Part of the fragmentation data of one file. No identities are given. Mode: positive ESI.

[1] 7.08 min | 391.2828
MINOR (0-5%) | 261.901	375.057
INTERMEDIATE (5-20%) | 260.290	261.162	346.078	351.104	373.990
DOMINANT (20-100%) | 149.019	150.010	166.920	167.947	279.001	280.031

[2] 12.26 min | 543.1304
DOMINANT (20-100%) | 363.156	381.189

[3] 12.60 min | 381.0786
MINOR (0-5%) | 218.057	363.115
DOMINANT (20-100%) | 201.014	219.118

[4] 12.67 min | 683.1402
MINOR (0-5%) | 519.260
DOMINANT (20-100%) | 343.152	379.110	567.344	665.271

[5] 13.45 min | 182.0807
DOMINANT (20-100%) | 136.044	164.975

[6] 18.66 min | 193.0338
INTERMEDIATE (5-20%) | 146.922
DOMINANT (20-100%) | 174.893

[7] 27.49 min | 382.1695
DOMINANT (20-100%) | 220.113

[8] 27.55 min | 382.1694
INTERMEDIATE (5-20%) | 364.446	365.209
DOMINANT (20-100%) | 220.118	221.173

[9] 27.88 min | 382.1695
DOMINANT (20-100%) | 220.116

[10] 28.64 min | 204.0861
DOMINANT (20-100%) | 133.919	186.072

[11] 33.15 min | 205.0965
DOMINANT (20-100%) | 188.052

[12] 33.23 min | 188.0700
INTERMEDIATE (5-20%) | 144.089
DOMINANT (20-100%) | 145.966

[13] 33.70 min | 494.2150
MINOR (0-5%) | 348.194
INTERMEDIATE (5-20%) | 311.241	330.308	347.212	419.340	476.293	477.299
DOMINANT (20-100%) | 329.289	365.267	366.250

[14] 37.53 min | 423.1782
DOMINANT (20-100%) | 293.144	405.249

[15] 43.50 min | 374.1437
INTERMEDIATE (5-20%) | 171.040	188.981	194.869	199.025	216.996	234.924	248.274	249.031	266.105	303.146	338.365
DOMINANT (20-100%) | 126.958	230.822	321.122	339.004

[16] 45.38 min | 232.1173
DOMINANT (20-100%) | 133.927	214.069

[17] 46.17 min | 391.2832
MINOR (0-5%) | 256.807	261.748
INTERMEDIATE (5-20%) | 168.069	260.945	278.977	302.147	311.167	329.081	330.037	349.310	351.180	360.945	369.112	373.729	375.165	383.769
DOMINANT (20-100%) | 149.021	149.952	167.026	280.086	374.369

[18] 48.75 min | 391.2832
MINOR (0-5%) | 156.861	361.082	364.430	369.451
INTERMEDIATE (5-20%) | 168.085	199.216	251.264	278.889	302.208	326.992	347.073	351.352	382.758
DOMINANT (20-100%) | 149.020	149.973	167.008	261.285	279.856	374.370	375.327

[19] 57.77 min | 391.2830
MINOR (0-5%) | 310.132	347.860
INTERMEDIATE (5-20%) | 139.023	141.003	151.170	161.068	168.077	169.051	177.045	192.815	197.038	199.114	350.273	357.286	368.701	374.131
DOMINANT (20-100%) | 149.025	150.085	167.022	278.955	279.947	375.289

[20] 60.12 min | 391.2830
INTERMEDIATE (5-20%) | 127.077	130.900	141.105	165.113	168.044	169.130	171.042	193.101	278.823	311.260	331.294	334.388	343.093	351.124	361.028	373.156	375.169
DOMINANT (20-100%) | 149.021	150.107	166.961	279.991	374.397

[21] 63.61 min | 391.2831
MINOR (0-5%) | 167.995	356.231
INTERMEDIATE (5-20%) | 136.985	144.915	191.080	216.790	251.143	261.073	280.012	305.167	340.984	342.167	343.199	346.913	357.073	361.076	374.184
DOMINANT (20-100%) | 149.022	149.949	167.027	279.188	375.241

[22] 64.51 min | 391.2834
MINOR (0-5%) | 378.093
INTERMEDIATE (5-20%) | 136.971	147.111	154.177	165.178	166.901	167.959	199.153	207.099	280.237	303.855	312.149	325.382	331.753	356.359	361.379	371.706	375.242
DOMINANT (20-100%) | 149.025	150.049	343.348	374.262

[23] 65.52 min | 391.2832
MINOR (0-5%) | 297.863	302.929	316.224	325.130	332.196
INTERMEDIATE (5-20%) | 197.150	251.181	278.934	280.177	335.199	343.237	351.397	357.254	375.045
DOMINANT (20-100%) | 149.024	150.057	167.010	374.218

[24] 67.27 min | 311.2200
MINOR (0-5%) | 197.040	251.138	265.130
INTERMEDIATE (5-20%) | 253.159	275.211	283.079
DOMINANT (20-100%) | 293.209

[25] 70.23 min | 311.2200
INTERMEDIATE (5-20%) | 253.103	265.290	275.273
DOMINANT (20-100%) | 293.203

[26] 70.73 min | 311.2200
INTERMEDIATE (5-20%) | 253.006	275.263	283.284
DOMINANT (20-100%) | 293.211

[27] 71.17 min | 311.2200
INTERMEDIATE (5-20%) | 275.259	283.313
DOMINANT (20-100%) | 293.217

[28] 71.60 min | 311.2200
MINOR (0-5%) | 265.263
INTERMEDIATE (5-20%) | 253.217	275.276	283.328
DOMINANT (20-100%) | 293.202

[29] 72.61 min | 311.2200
MINOR (0-5%) | 183.081	265.248
INTERMEDIATE (5-20%) | 253.260	275.286	283.246
DOMINANT (20-100%) | 293.210

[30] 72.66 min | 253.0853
MINOR (0-5%) | 176.088	210.123	251.114
INTERMEDIATE (5-20%) | 128.979	129.883	168.152	183.166	225.147	226.112	236.158	238.149	239.214
DOMINANT (20-100%) | 150.945	151.984

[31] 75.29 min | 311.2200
MINOR (0-5%) | 211.072	253.178
INTERMEDIATE (5-20%) | 275.316
DOMINANT (20-100%) | 293.208

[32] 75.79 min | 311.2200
MINOR (0-5%) | 221.048	283.130
INTERMEDIATE (5-20%) | 253.265	275.327
DOMINANT (20-100%) | 293.214

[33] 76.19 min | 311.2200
INTERMEDIATE (5-20%) | 197.154	253.231	275.289	283.248
DOMINANT (20-100%) | 293.205

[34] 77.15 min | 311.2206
MINOR (0-5%) | 225.192	283.248
INTERMEDIATE (5-20%) | 197.155	211.026	253.054	275.275
DOMINANT (20-100%) | 293.218

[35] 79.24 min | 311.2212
MINOR (0-5%) | 251.259
INTERMEDIATE (5-20%) | 253.163
DOMINANT (20-100%) | 275.318	293.202

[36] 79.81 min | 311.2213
MINOR (0-5%) | 211.269	251.155
INTERMEDIATE (5-20%) | 253.125	275.307	283.167
DOMINANT (20-100%) | 293.208

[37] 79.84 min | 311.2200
INTERMEDIATE (5-20%) | 195.065	211.165	253.121	275.259	283.137
DOMINANT (20-100%) | 293.205

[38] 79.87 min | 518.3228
DOMINANT (20-100%) | 184.114	500.510

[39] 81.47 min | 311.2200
MINOR (0-5%) | 235.230	265.296
INTERMEDIATE (5-20%) | 213.199	253.107	275.309	283.146
DOMINANT (20-100%) | 293.206

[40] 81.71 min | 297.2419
INTERMEDIATE (5-20%) | 197.000	239.157	261.211
DOMINANT (20-100%) | 279.228

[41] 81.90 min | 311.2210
MINOR (0-5%) | 283.204
INTERMEDIATE (5-20%) | 253.206	265.309	275.240
DOMINANT (20-100%) | 293.202

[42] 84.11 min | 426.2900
INTERMEDIATE (5-20%) | 152.982	161.093	167.005	207.141	216.899	277.766	291.338	312.014	313.926	336.115	347.304	354.281	367.291	380.348	385.154	391.305	394.254	395.357	417.329
DOMINANT (20-100%) | 408.281	409.219	411.364

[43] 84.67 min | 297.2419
MINOR (0-5%) | 197.091	261.282
INTERMEDIATE (5-20%) | 239.192
DOMINANT (20-100%) | 279.228

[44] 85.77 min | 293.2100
INTERMEDIATE (5-20%) | 219.213	257.325
DOMINANT (20-100%) | 275.198

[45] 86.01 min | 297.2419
MINOR (0-5%) | 243.225
INTERMEDIATE (5-20%) | 239.141
DOMINANT (20-100%) | 279.228

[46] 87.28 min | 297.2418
MINOR (0-5%) | 197.121	233.175	237.237
INTERMEDIATE (5-20%) | 239.256	251.221
DOMINANT (20-100%) | 279.223

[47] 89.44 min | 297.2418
MINOR (0-5%) | 139.068	183.156	197.168	256.931
INTERMEDIATE (5-20%) | 237.262	261.276
DOMINANT (20-100%) | 239.292	279.227

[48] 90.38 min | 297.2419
MINOR (0-5%) | 197.083	221.200
INTERMEDIATE (5-20%) | 123.068	139.072	239.248
DOMINANT (20-100%) | 279.222

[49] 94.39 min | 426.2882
MINOR (0-5%) | 385.318	395.240
INTERMEDIATE (5-20%) | 137.107	139.072	143.887	265.293	267.144	269.142	273.263	282.229	288.264	293.195	295.071	299.796	328.353	353.670	358.761	366.713	380.227	403.877
DOMINANT (20-100%) | 407.155	408.272

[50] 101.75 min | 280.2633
MINOR (0-5%) | 165.107
INTERMEDIATE (5-20%) | 249.114
DOMINANT (20-100%) | 245.241	263.229

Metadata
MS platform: LTQ-FT
